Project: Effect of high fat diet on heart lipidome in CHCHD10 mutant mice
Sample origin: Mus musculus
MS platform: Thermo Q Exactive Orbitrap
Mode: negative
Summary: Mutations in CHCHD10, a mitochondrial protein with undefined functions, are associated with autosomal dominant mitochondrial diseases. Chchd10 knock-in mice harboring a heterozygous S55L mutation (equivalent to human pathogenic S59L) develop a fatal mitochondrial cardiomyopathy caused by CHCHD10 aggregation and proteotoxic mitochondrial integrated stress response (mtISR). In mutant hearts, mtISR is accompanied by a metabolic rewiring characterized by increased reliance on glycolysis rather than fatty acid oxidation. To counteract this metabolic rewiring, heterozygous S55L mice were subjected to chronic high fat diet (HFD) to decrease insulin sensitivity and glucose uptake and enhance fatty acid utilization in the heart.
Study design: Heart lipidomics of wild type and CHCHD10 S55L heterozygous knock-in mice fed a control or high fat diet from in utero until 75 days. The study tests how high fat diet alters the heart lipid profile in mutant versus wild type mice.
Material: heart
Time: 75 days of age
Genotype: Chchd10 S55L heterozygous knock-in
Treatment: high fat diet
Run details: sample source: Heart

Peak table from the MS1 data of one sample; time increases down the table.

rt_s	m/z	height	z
1150	826.4992	4.1e5	1
1150	872.4980	3.2e5	1
1150	840.5143	2.7e5	-
1150	873.6713	2.0e5	-
1151	650.4989	4.7e5	1
1151	1586.1513	3.9e5	1
1151	888.6263	2.6e5	-
1151	822.5643	1.9e5	-
1151	279.2326	1.8e5	-
1151	235.8730	1.0e5	-
1151	235.8674	9.5e4	-
1152	743.0600	3.7e5	-
1152	576.5426	2.2e5	-
1152	567.5109	9.7e4	-
1152	234.9735	5.6e4	-
1153	929.6230	2.8e5	-
1153	773.9735	2.5e5	-
1153	1503.1126	2.3e5	-
1153	210.3880	8.1e4	-
1154	1540.0728	4.3e5	1
1154	1558.9205	3.2e5	1
1154	840.5755	2.7e5	-
1154	1549.0927	2.3e5	-
1154	744.0765	1.8e5	-
1154	297.1526	1.8e5	-
1154	1584.1321	1.4e5	1
1154	210.3836	9.3e4	-
1155	1560.1339	5.8e5	1
1155	712.5283	5.1e5	1
1155	1566.0873	2.7e5	1
1157	838.5456	2.8e5	-
1157	1572.0771	1.9e5	1
1157	813.5378	1.6e5	-
1157	961.4792	1.6e5	-
1158	818.5320	5.6e5	1
1158	904.5052	2.7e5	-
1158	859.5197	2.6e5	-
1158	858.5079	2.3e5	-
1158	961.6274	1.9e5	-
1158	695.9937	1.7e5	-
1158	650.9511	5.4e4	-
1159	805.5818	4.3e5	-
1159	823.6055	2.4e5	-
1159	592.5284	1.2e5	-
1159	632.9388	6.3e4	-
1160	1580.1612	4.9e5	1
1160	676.5128	4.9e5	1
1160	1338.0735	3.1e5	1
1160	1306.0689	2.2e5	1
1160	736.5303	1.2e5	-
1161	866.6293	5.1e5	1
1161	899.6157	4.5e5	1
1161	562.5190	4.1e5	1
1161	872.5948	3.7e5	-
1161	873.5982	3.4e5	1
1161	215.0097	2.5e5	-
1161	848.5822	1.3e5	-
1161	887.5654	1.1e5	-
1161	772.5283	1.1e5	-
1162	1593.1692	1.1e5	-
1162	221.1544	1.0e5	-
1163	822.6014	2.5e5	-
1163	1356.0834	2.4e5	1
1163	1267.8167	1.3e5	-
1165	1560.0990	5.6e5	1
1165	1159.7189	5.3e5	1
1165	473.2824	1.4e5	-
1166	855.5510	5.5e5	1
1166	922.5129	2.9e5	1
1166	1584.0986	2.9e5	1
1166	791.9666	1.6e5	-
1166	675.4944	5.5e4	-
1167	1578.1483	3.9e5	1
1167	1265.8107	3.3e5	1
1167	890.5336	1.9e5	-
1167	775.5920	1.1e5	-
1167	821.5579	1.0e5	-
1167	698.5129	9.8e4	-
1167	794.1497	6.5e4	-
1168	1538.1054	4.8e5	1
1168	876.5174	2.8e5	-
1168	979.6380	1.8e5	-
1168	924.5967	1.7e5	1
1168	979.4870	1.6e5	-
1168	940.4856	1.6e5	-
1168	850.5103	1.3e5	-
1168	892.4816	1.0e5	-
1168	294.1789	8.1e4	-
1169	877.5300	2.9e5	1
1169	1512.1039	1.6e5	-
1169	602.8913	1.1e5	-
1169	326.1876	9.7e4	-
1169	453.2872	7.0e4	-
1170	844.5468	6.3e5	-
1170	756.5544	5.8e5	1
1170	1281.8430	2.4e5	1
1170	831.5540	2.2e5	-
1170	928.5329	2.1e5	1
1170	852.5155	1.8e5	-
1170	885.5491	1.4e5	-
1170	899.5804	1.4e5	-
1170	853.5300	1.2e5	-
1170	1523.1174	1.1e5	-
1170	890.5910	1.1e5	-
1170	938.4856	1.1e5	-
1172	236.1050	1.2e5	-
1172	481.3322	8.0e4	-
1172	1470.0838	6.9e4	-
1173	864.6110	3.6e5	1
1173	339.1997	3.1e5	1
1173	1566.0805	1.0e5	-
1173	1234.7410	8.3e4	-
1173	265.1476	7.7e4	-
1173	738.5447	7.3e4	-
1174	736.5711	2.5e5	1
1174	880.5014	2.2e5	-
1174	886.5203	1.3e5	-
1174	894.6228	1.2e5	-
1174	664.3096	9.3e4	-
1174	296.4370	8.7e4	-
1174	312.1718	8.7e4	-
1174	592.3643	8.1e4	-
1175	816.6121	4.7e5	1
1175	1494.0900	3.8e5	1
1175	231.9315	3.0e5	-
1175	1526.0930	2.9e5	1
1175	1518.0888	2.9e5	1
1175	1186.5996	2.1e5	-
1175	1266.9829	1.4e5	-
1176	813.5399	5.5e5	1
1176	1452.0808	3.5e5	1
1176	845.5492	2.9e5	-
1176	233.1544	1.3e5	-
1176	730.5747	9.3e4	-
1177	874.5777	5.1e5	1
1177	1554.1406	3.4e5	1
1177	870.6217	3.0e5	-
1177	1381.8578	2.8e5	1
1177	1562.1536	2.6e5	1
1177	746.5715	2.3e5	-
1177	987.1720	2.3e5	-
1177	703.5389	2.2e5	-
1177	1568.1783	1.7e5	-
1177	1478.0952	1.7e5	-
1177	798.5622	1.7e5	-
1177	765.5643	1.2e5	-
1177	937.6290	1.2e5	-
1178	1488.1380	3.7e5	1
1178	986.1701	3.3e5	2
1178	303.2328	4.9e4	-
1180	1366.9787	2.9e5	-
1181	1379.9727	2.3e5	2
1181	1019.5399	1.3e5	-
1181	208.6560	7.0e4	-
1182	831.9743	4.1e5	2
1182	208.4052	3.7e5	-
1182	1509.1728	2.6e5	1
1182	729.5449	2.3e5	-
1182	1037.5873	2.3e5	-
1182	973.6882	2.1e5	-
1182	1535.1868	1.5e5	-
1183	1530.1482	4.4e5	-
1183	208.2799	1.6e5	-
1184	584.5266	5.9e5	1
1184	962.5661	2.7e5	1
1184	800.5618	1.6e5	-
1184	980.5355	1.5e5	-
1185	916.5714	5.3e5	1
1185	908.6389	5.0e5	1
1185	200.9099	5.3e4	-
1186	1235.7498	4.4e5	1
1186	793.5995	4.3e5	-
1186	1355.8424	4.0e5	1
1186	968.5830	2.3e5	-
1186	1563.2598	2.0e5	-
1186	884.5759	1.9e5	-
1186	676.5282	1.4e5	-
1188	820.6194	5.2e5	1
1188	1553.1997	4.5e5	1
1188	795.6349	2.9e5	-
1188	867.6319	1.5e5	-
1188	601.5164	1.1e5	-
1188	717.5282	9.5e4	-
1188	873.6578	7.0e4	-
1188	775.5980	6.6e4	-
1189	923.6454	3.0e5	1
1189	1568.1901	1.4e5	-
1189	650.9500	1.0e5	-
1189	1547.1205	1.0e5	-
1189	214.6585	9.8e4	-
1189	1549.1380	9.5e4	-
1190	1590.1497	2.4e5	1
1190	857.5661	1.7e5	-
1190	1575.1584	8.2e4	-
1191	1514.1520	5.7e5	1
1191	1485.1778	1.4e5	1
1191	872.6532	1.1e5	-
1192	848.5956	5.2e5	-
1192	1522.1232	4.4e5	1
1192	866.5908	4.4e5	1
